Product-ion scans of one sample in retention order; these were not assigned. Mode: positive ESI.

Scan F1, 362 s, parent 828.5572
data:
  288.161: 153
  304.154: 162
  306.172: 127
  316.158: 127
  332.144: 123
  334.167: 366
  374.165: 268
  477.313: 144
  544.282: 172
  546.300: 169
  547.299: 116
  656.414: 296
  657.416: 182
  658.415: 345
  716.432: 156
  717.451: 120
  718.445: 178
  768.542: 455
  769.536: 277
  770.546: 572
  825.602: 136
  828.558: 999

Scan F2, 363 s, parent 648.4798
data:
  165.058: 64
  193.047: 76
  211.062: 118
  229.066: 106
  286.146: 144
  304.152: 72
  305.176: 77
  322.172: 120
  350.155: 91
  351.155: 49
  378.227: 71
  423.197: 288
  434.291: 61
  435.295: 62
  475.305: 78
  479.251: 84
  535.320: 999
  536.326: 245
  537.324: 101
  587.432: 166
  588.424: 53
  591.378: 94

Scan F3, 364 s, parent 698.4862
data:
  226.952: 24
  465.288: 23
  673.436: 39
  680.951: 38
  696.459: 29
  698.488: 999

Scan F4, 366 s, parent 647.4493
data:
  213.079: 13
  245.113: 14
  286.140: 8
  304.159: 12
  322.165: 10
  349.125: 11
  365.187: 7
  405.186: 15
  423.205: 43
  425.216: 10
  461.253: 22
  477.318: 9
  479.260: 12
  535.323: 232
  536.330: 53
  537.336: 62
  538.340: 18
  589.441: 17
  591.379: 26
  592.391: 16
  645.508: 8
  647.450: 999

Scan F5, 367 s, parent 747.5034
data:
  205.086: 173
  223.098: 51
  233.081: 111
  251.094: 421
  252.094: 80
  269.106: 152
  403.210: 113
  463.233: 115
  464.235: 54
  515.327: 43
  523.251: 54
  575.354: 259
  576.361: 101
  635.376: 149
  636.380: 75
  684.509: 48
  687.479: 245
  688.495: 171
  689.496: 42
  744.539: 186
  745.544: 111
  747.502: 999

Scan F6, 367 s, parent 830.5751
data:
  260.169: 163
  277.105: 128
  288.163: 287
  316.162: 145
  334.167: 409
  426.257: 120
  486.285: 213
  487.288: 180
  546.305: 143
  598.406: 228
  599.400: 124
  656.410: 124
  658.429: 168
  661.387: 186
  710.522: 147
  716.429: 132
  768.534: 246
  769.540: 132
  770.549: 618
  771.555: 339
  828.564: 405
  830.578: 999

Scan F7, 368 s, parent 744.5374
data:
  205.087: 222
  223.099: 162
  233.081: 184
  251.093: 999
  269.103: 449
  308.149: 371
  403.209: 260
  460.267: 255
  463.232: 341
  515.327: 254
  572.390: 435
  573.393: 205
  575.352: 680
  630.396: 260
  632.408: 176
  635.373: 393
  684.518: 429
  685.521: 159
  687.477: 750
  688.481: 163
  742.523: 455
  744.537: 999

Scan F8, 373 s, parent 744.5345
data:
  251.096: 197
  269.104: 121
  308.158: 87
  348.140: 68
  460.263: 156
  461.256: 54
  489.318: 58
  518.273: 52
  520.287: 84
  572.387: 313
  573.394: 60
  575.366: 55
  630.392: 61
  632.408: 174
  633.404: 90
  684.515: 254
  685.523: 147
  686.527: 67
  687.480: 124
  688.491: 71
  742.522: 175
  744.540: 999

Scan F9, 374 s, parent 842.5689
data:
  254.157: 81
  272.166: 111
  282.154: 139
  300.161: 157
  318.167: 269
  319.170: 96
  328.155: 111
  346.166: 460
  347.169: 84
  498.286: 203
  499.282: 82
  558.301: 135
  610.412: 273
  611.408: 129
  670.424: 181
  671.439: 130
  722.529: 106
  730.450: 81
  782.556: 375
  783.566: 233
  784.564: 96
  842.573: 999

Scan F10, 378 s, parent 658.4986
data:
  133.063: 61
  151.077: 54
  161.062: 90
  179.073: 120
  189.057: 66
  197.081: 57
  207.067: 139
  225.077: 474
  265.069: 54
  377.194: 271
  434.250: 102
  437.213: 159
  489.317: 693
  490.316: 94
  546.374: 255
  547.379: 126
  549.340: 601
  550.339: 106
  601.442: 999
  602.443: 156
  656.485: 115
  658.502: 843

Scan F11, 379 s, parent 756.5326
data:
  246.150: 57
  256.136: 64
  274.145: 62
  292.157: 51
  302.139: 80
  303.143: 42
  317.173: 56
  320.149: 411
  321.151: 57
  360.142: 104
  472.265: 196
  473.265: 95
  501.315: 39
  532.280: 45
  584.385: 297
  585.391: 119
  644.406: 154
  645.412: 67
  696.513: 303
  697.513: 154
  698.519: 39
  756.534: 999

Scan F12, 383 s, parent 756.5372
data:
  150.131: 33
  228.135: 52
  247.144: 34
  256.136: 110
  274.142: 67
  292.153: 48
  302.140: 51
  320.149: 117
  321.156: 47
  360.145: 56
  420.151: 45
  472.264: 186
  473.267: 62
  501.328: 68
  532.289: 52
  584.390: 278
  585.392: 93
  644.412: 165
  645.415: 60
  696.519: 237
  697.517: 153
  756.536: 999

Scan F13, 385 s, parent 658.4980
data:
  179.069: 100
  207.070: 79
  225.075: 325
  243.092: 125
  322.121: 68
  377.193: 203
  432.245: 87
  434.244: 76
  437.219: 138
  488.302: 87
  489.318: 464
  490.321: 122
  544.359: 76
  546.371: 242
  547.383: 101
  549.337: 481
  550.348: 136
  601.445: 442
  602.435: 228
  622.845: 76
  656.488: 222
  658.499: 999

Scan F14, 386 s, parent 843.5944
data:
  272.163: 204
  282.146: 240
  287.091: 126
  299.135: 115
  300.160: 529
  301.149: 117
  323.161: 150
  323.267: 115
  328.154: 206
  346.158: 297
  429.263: 119
  457.260: 117
  517.276: 121
  518.272: 158
  542.396: 117
  558.307: 106
  559.312: 115
  601.421: 139
  671.459: 178
  782.536: 264
  783.570: 238
  843.598: 999

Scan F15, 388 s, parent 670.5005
data:
  316.115: 13
  334.126: 45
  335.125: 9
  428.237: 54
  429.239: 13
  446.250: 212
  447.252: 53
  448.264: 11
  558.374: 357
  559.377: 167
  560.372: 26
  657.844: 7
  670.498: 999

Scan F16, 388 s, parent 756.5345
data:
  150.129: 45
  274.146: 30
  302.131: 19
  320.148: 71
  360.139: 30
  420.172: 27
  472.254: 50
  507.718: 24
  532.281: 42
  584.390: 39
  585.396: 31
  644.404: 32
  645.393: 29
  694.053: 23
  696.518: 27
  697.508: 23
  756.530: 999

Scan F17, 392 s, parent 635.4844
data:
  311.170: 44
  353.222: 158
  465.982: 47
  575.419: 112
  593.294: 67
  594.455: 116
  633.430: 111
  635.486: 999

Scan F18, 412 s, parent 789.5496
data:
  217.092: 35
  233.084: 42
  261.080: 35
  279.090: 120
  297.101: 82
  453.174: 37
  505.277: 94
  563.339: 48
  565.303: 102
  617.402: 188
  618.406: 86
  674.459: 77
  677.420: 151
  678.434: 78
  679.417: 36
  729.528: 346
  730.524: 127
  786.055: 64
  786.584: 159
  787.060: 101
  787.599: 40
  789.550: 999

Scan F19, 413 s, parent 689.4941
data:
  331.177: 91
  465.243: 194
  466.239: 47
  467.261: 78
  577.372: 433
  578.371: 127
  579.382: 216
  633.419: 53
  689.496: 999

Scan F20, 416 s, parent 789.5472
data:
  207.104: 60
  233.078: 46
  261.080: 50
  279.089: 219
  280.082: 44
  297.102: 131
  393.152: 75
  505.272: 186
  565.288: 49
  617.403: 285
  618.408: 102
  619.403: 58
  674.474: 76
  677.431: 199
  678.426: 87
  679.423: 46
  729.524: 412
  730.528: 212
  731.537: 46
  786.582: 225
  787.585: 108
  789.552: 999

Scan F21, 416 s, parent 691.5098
data:
  353.122: 53
  465.246: 66
  466.249: 86
  467.270: 97
  577.371: 412
  578.367: 108
  579.388: 281
  580.397: 123
  629.546: 64
  689.493: 527
  691.511: 999

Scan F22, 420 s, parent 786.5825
data:
  251.104: 133
  261.075: 234
  279.087: 999
  280.091: 139
  297.100: 406
  298.093: 145
  353.164: 332
  393.162: 119
  449.204: 127
  505.276: 486
  544.325: 264
  547.295: 160
  562.328: 208
  565.303: 193
  617.399: 676
  672.445: 136
  674.451: 308
  677.418: 382
  729.531: 984
  730.512: 190
  784.576: 293
  786.583: 563

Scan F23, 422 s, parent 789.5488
data:
  205.081: 94
  233.083: 199
  235.093: 65
  261.077: 161
  279.091: 459
  280.085: 80
  297.098: 190
  483.301: 68
  505.275: 242
  506.272: 108
  561.339: 66
  566.325: 74
  617.402: 369
  618.401: 112
  677.417: 115
  678.438: 89
  729.532: 250
  730.525: 145
  731.537: 87
  786.581: 195
  787.574: 171
  789.547: 999

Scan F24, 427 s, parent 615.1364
data:
  266.994: 50
  268.988: 56
  285.006: 37
  286.009: 45
  287.040: 56
  288.017: 42
  299.054: 60
  301.062: 75
  302.055: 38
  355.054: 53
  357.056: 47
  358.078: 42
  359.060: 59
  403.980: 40
  613.321: 66
  615.135: 999

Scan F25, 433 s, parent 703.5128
data:
  276.160: 7
  286.144: 23
  304.150: 15
  322.163: 27
  349.120: 19
  350.158: 12
  367.129: 32
  391.275: 10
  423.207: 12
  434.288: 9
  461.249: 22
  479.257: 100
  480.260: 35
  481.258: 7
  517.316: 14
  535.329: 12
  579.980: 21
  591.384: 320
  592.387: 83
  593.395: 37
  648.466: 8
  703.509: 999

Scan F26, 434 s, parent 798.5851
data:
  462.202: 166
  463.196: 73
  556.319: 95
  557.329: 54
  574.337: 147
  575.334: 184
  576.323: 103
  686.464: 256
  687.463: 186
  688.483: 52
  798.580: 999

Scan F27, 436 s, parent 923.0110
data:
  150.129: 266
  247.930: 260
  321.924: 520
  339.934: 225
  341.954: 296
  342.923: 366
  403.950: 260
  431.943: 343
  433.933: 414
  453.946: 485
  454.942: 201
  543.936: 225
  545.953: 384
  565.962: 307
  566.956: 225
  677.970: 999
  678.980: 355
  789.987: 567
  790.991: 254
  798.564: 242
  919.663: 260
  923.001: 999

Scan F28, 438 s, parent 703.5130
data:
  188.109: 20
  190.121: 34
  245.122: 26
  276.173: 20
  280.156: 32
  286.145: 67
  304.153: 61
  322.163: 106
  323.169: 21
  350.163: 39
  351.170: 28
  367.141: 41
  434.288: 52
  461.243: 33
  462.288: 36
  479.261: 157
  480.273: 45
  579.980: 48
  591.389: 398
  592.394: 101
  593.405: 20
  703.511: 999

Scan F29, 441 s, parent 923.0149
data:
  150.130: 276
  261.136: 329
  318.995: 436
  321.934: 509
  341.939: 226
  433.949: 349
  453.951: 161
  545.954: 199
  565.961: 260
  566.941: 207
  657.977: 172
  677.981: 693
  678.981: 387
  680.021: 157
  693.989: 168
  718.740: 157
  789.984: 762
  790.993: 138
  854.551: 134
  859.616: 153
  919.633: 153
  923.012: 999

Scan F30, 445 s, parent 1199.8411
data:
  537.395: 999
  538.397: 297
  539.395: 95
  685.438: 444
  686.439: 171
  687.443: 40

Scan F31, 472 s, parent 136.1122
data:
  120.079: 71
  121.090: 232
  136.111: 999

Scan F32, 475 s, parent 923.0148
data:
  288.009: 206
  321.919: 195
  340.934: 203
  431.938: 225
  453.949: 165
  454.935: 98
  470.438: 146
  545.955: 206
  563.957: 128
  565.966: 454
  566.960: 222
  635.963: 131
  657.981: 135
  675.969: 188
  677.973: 522
  678.980: 229
  769.975: 131
  789.987: 954
  791.025: 222
  918.661: 105
  920.651: 154
  923.007: 999

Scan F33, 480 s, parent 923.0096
data:
  321.916: 233
  391.954: 176
  433.948: 176
  451.933: 251
  453.947: 283
  472.951: 170
  546.939: 170
  565.958: 654
  566.948: 220
  657.986: 207
  677.976: 779
  678.978: 157
  789.987: 842
  791.002: 195
  793.021: 226
  859.613: 182
  923.020: 999

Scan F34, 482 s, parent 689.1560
data:
  167.053: 55
  225.044: 80
  226.959: 38
  267.002: 43
  285.011: 44
  287.000: 23
  341.030: 37
  343.020: 19
  344.042: 20
  355.067: 59
  357.062: 25
  358.057: 44
  359.029: 114
  360.038: 65
  361.026: 57
  362.034: 49
  418.984: 20
  689.161: 999

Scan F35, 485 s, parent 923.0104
data:
  246.924: 104
  320.943: 93
  321.933: 216
  341.930: 169
  342.910: 139
  431.939: 123
  434.946: 120
  451.959: 183
  454.956: 82
  463.416: 104
  473.967: 93
  546.961: 232
  565.954: 535
  643.446: 109
  677.980: 415
  678.965: 153
  769.997: 109
  789.988: 791
  790.992: 153
  863.460: 123
  920.646: 85
  923.005: 999

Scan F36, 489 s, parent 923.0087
data:
  247.931: 320
  250.907: 233
  319.927: 162
  321.931: 350
  341.935: 233
  342.964: 157
  411.934: 315
  453.945: 198
  565.968: 279
  677.977: 725
  789.996: 979
  790.992: 548
  923.011: 999

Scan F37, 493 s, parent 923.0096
data:
  319.932: 188
  321.929: 89
  341.933: 121
  431.936: 240
  433.938: 176
  451.951: 170
  453.951: 193
  515.955: 115
  543.965: 153
  545.957: 101
  563.955: 159
  565.960: 188
  566.952: 216
  655.969: 110
  677.978: 398
  678.964: 87
  789.993: 886
  790.999: 95
  919.650: 127
  923.011: 999

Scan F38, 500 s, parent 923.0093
data:
  248.928: 96
  319.922: 112
  321.929: 327
  322.925: 183
  339.951: 80
  340.953: 93
  341.930: 106
  433.946: 240
  451.942: 160
  453.954: 96
  454.947: 115
  524.951: 80
  543.962: 144
  565.960: 263
  677.984: 432
  678.960: 141
  789.994: 698
  790.979: 125
  919.687: 90
  923.012: 999

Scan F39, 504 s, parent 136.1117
data:
  120.082: 70
  121.089: 354
  122.087: 60
  136.111: 999

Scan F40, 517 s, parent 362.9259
data:
  158.961: 999
  226.948: 360
  340.099: 399

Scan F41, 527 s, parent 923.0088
data:
  247.929: 104
  250.914: 97
  317.937: 84
  319.922: 108
  321.931: 204
  341.933: 147
  411.941: 93
  431.949: 91
  433.939: 190
  453.953: 170
  454.926: 145
  543.964: 123
  545.958: 200
  563.969: 95
  565.963: 454
  566.953: 90
  657.965: 81
  677.974: 648
  678.967: 191
  789.988: 881
  790.987: 122
  923.015: 999

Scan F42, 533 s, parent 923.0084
data:
  299.927: 59
  319.938: 80
  321.929: 198
  339.938: 98
  341.940: 94
  431.944: 97
  433.939: 158
  451.945: 123
  453.950: 244
  454.933: 86
  523.943: 59
  543.956: 93
  545.957: 145
  563.961: 102
  565.961: 301
  566.953: 61
  657.963: 174
  677.976: 700
  678.975: 127
  789.984: 818
  790.989: 186
  923.010: 999

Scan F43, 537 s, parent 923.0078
data:
  250.909: 108
  319.933: 175
  321.930: 262
  339.941: 63
  341.936: 76
  411.942: 105
  431.950: 62
  433.943: 89
  451.951: 86
  453.945: 177
  543.953: 91
  545.956: 146
  563.966: 82
  565.956: 322
  566.949: 106
  657.969: 116
  675.980: 75
  677.974: 762
  678.975: 95
  789.986: 999
  790.993: 212
  923.011: 841

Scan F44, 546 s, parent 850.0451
data:
  236.962: 37
  319.928: 44
  323.920: 45
  411.938: 34
  420.947: 46
  451.956: 32
  523.947: 36
  539.648: 46
  543.951: 65
  560.714: 52
  563.959: 95
  581.000: 46
  584.995: 42
  675.976: 152
  676.977: 51
  695.989: 70
  722.340: 39
  726.673: 51
  807.996: 999
  809.004: 138
  809.995: 45
  838.169: 47

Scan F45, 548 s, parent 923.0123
data:
  250.910: 46
  319.935: 99
  321.926: 189
  339.945: 56
  341.933: 106
  433.945: 130
  451.950: 58
  453.947: 137
  454.934: 46
  543.957: 68
  545.961: 105
  563.974: 47
  565.956: 276
  566.947: 71
  655.975: 59
  657.964: 92
  675.975: 71
  677.973: 537
  678.964: 134
  789.987: 684
  790.992: 141
  923.006: 999

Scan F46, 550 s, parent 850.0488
data:
  299.918: 91
  359.941: 97
  427.274: 68
  431.941: 73
  449.936: 50
  451.951: 127
  543.943: 99
  619.650: 73
  636.961: 60
  675.980: 133
  676.969: 45
  677.979: 60
  691.989: 67
  694.001: 97
  695.988: 41
  799.680: 84
  807.995: 999
  808.995: 292
  810.014: 54

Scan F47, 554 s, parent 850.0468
data:
  299.923: 52
  336.347: 51
  359.945: 49
  411.937: 56
  431.943: 44
  451.948: 89
  523.939: 52
  524.692: 46
  543.948: 104
  563.967: 75
  655.963: 28
  657.681: 44
  675.976: 235
  676.972: 88
  807.998: 999
  809.009: 277
  809.999: 51

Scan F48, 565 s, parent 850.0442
data:
  175.988: 34
  236.969: 48
  247.936: 44
  319.937: 44
  349.000: 37
  389.005: 36
  431.932: 64
  543.955: 123
  563.956: 84
  564.933: 43
  583.974: 56
  655.979: 59
  675.975: 244
  676.977: 53
  696.492: 45
  758.810: 43
  789.982: 57
  808.000: 999
  809.004: 156
  809.985: 33

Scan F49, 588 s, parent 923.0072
data:
  247.930: 72
  250.911: 66
  321.931: 266
  339.936: 79
  341.934: 75
  431.953: 65
  433.937: 167
  451.954: 68
  453.948: 158
  454.931: 60
  543.952: 75
  545.954: 130
  565.960: 337
  566.960: 95
  657.971: 120
  675.980: 93
  677.974: 593
  678.972: 116
  769.975: 68
  789.985: 779
  790.986: 121
  923.009: 999

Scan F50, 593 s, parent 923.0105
data:
  250.914: 74
  319.932: 177
  320.915: 75
  321.929: 238
  341.935: 101
  431.948: 67
  433.940: 184
  451.956: 99
  453.946: 184
  454.937: 76
  543.959: 137
  545.954: 120
  563.966: 82
  565.963: 361
  566.951: 87
  657.966: 140
  675.979: 82
  677.976: 630
  678.974: 121
  789.989: 813
  790.984: 112
  923.015: 999

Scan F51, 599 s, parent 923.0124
data:
  229.928: 79
  319.935: 153
  321.927: 303
  339.939: 91
  341.935: 123
  342.924: 88
  433.940: 144
  451.954: 103
  453.951: 210
  454.939: 89
  543.955: 122
  545.958: 113
  563.961: 116
  565.960: 391
  566.947: 95
  657.963: 129
  675.978: 92
  677.973: 935
  678.976: 130
  789.989: 879
  790.989: 175
  923.011: 999

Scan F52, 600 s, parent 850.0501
data:
  173.996: 48
  359.937: 36
  411.933: 56
  431.945: 48
  451.941: 65
  523.961: 38
  543.962: 86
  563.964: 57
  583.979: 30
  655.967: 124
  675.979: 265
  676.984: 65
  695.986: 81
  808.002: 999
  808.994: 120

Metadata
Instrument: micrOTOF-Q II
Preparation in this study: Swabs soaked in ethyl acetate used to sample plant surfaces and soil; extracts analysed by LC-MS on a micrOTOF-Q II.
This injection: material: standard mix in methanol; run type: standard; dose: 1 uM
Study: Tomato Plant 3D Swabs with controls
Tags: plants, microbiome, soil
Repository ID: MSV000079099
